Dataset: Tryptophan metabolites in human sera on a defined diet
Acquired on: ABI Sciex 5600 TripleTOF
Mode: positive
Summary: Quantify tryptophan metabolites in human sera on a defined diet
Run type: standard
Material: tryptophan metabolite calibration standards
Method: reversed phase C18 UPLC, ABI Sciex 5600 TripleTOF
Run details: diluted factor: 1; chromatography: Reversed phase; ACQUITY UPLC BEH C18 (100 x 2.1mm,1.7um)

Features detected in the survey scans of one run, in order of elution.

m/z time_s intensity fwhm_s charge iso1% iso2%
93.077 637 1.1e2 11 - - -
128.085 637 1.0e2 16 - - -
195.197 637 1.0e2 16 - - -
137.979 637 1.0e2 30 - - -
171.083 637 1.0e2 11 - - -
86.068 637 9.6e1 14 - - -
218.892 637 9.4e1 14 - - -
158.019 637 9.1e1 16 - - -
223.931 637 8.1e1 18 - - -
160.113 637 8.0e1 18 - - -
119.968 637 7.9e1 11 - - -
197.936 637 7.6e1 14 - - -
104.963 637 7.4e1 9 - - -
132.000 637 7.3e1 23 - - -
147.097 637 6.6e1 9 - - -
143.003 637 6.5e1 9 - - -
52.021 639 1.0e2 39 - - -
169.104 642 9.7e1 23 - - -
125.120 642 4.2e1 16 - - -
143.949 642 3.6e1 14 - - -
141.999 644 8.3e1 28 - - -
82.020 644 7.2e1 103 - - -
55.045 644 6.0e1 25 - - -
225.173 646 1.0e2 23 - - -
218.954 646 8.1e1 90 - - -
112.087 646 8.0e1 48 - - -
127.971 646 7.9e1 28 - - -
245.916 646 7.2e1 18 - - -
163.093 651 2.2e2 23 - - -
270.315 651 1.9e2 23 - - -
133.114 651 1.7e2 11 - - -
237.137 651 1.5e2 25 - - -
115.953 651 1.5e2 18 - - -
209.962 651 1.4e2 23 - - -
245.126 651 1.4e2 16 - - -
195.123 651 1.4e2 23 - - -
143.049 651 1.2e2 23 - - -
223.195 651 1.2e2 21 - - -
123.128 651 1.2e2 39 - - -
196.909 651 1.1e2 28 - - -
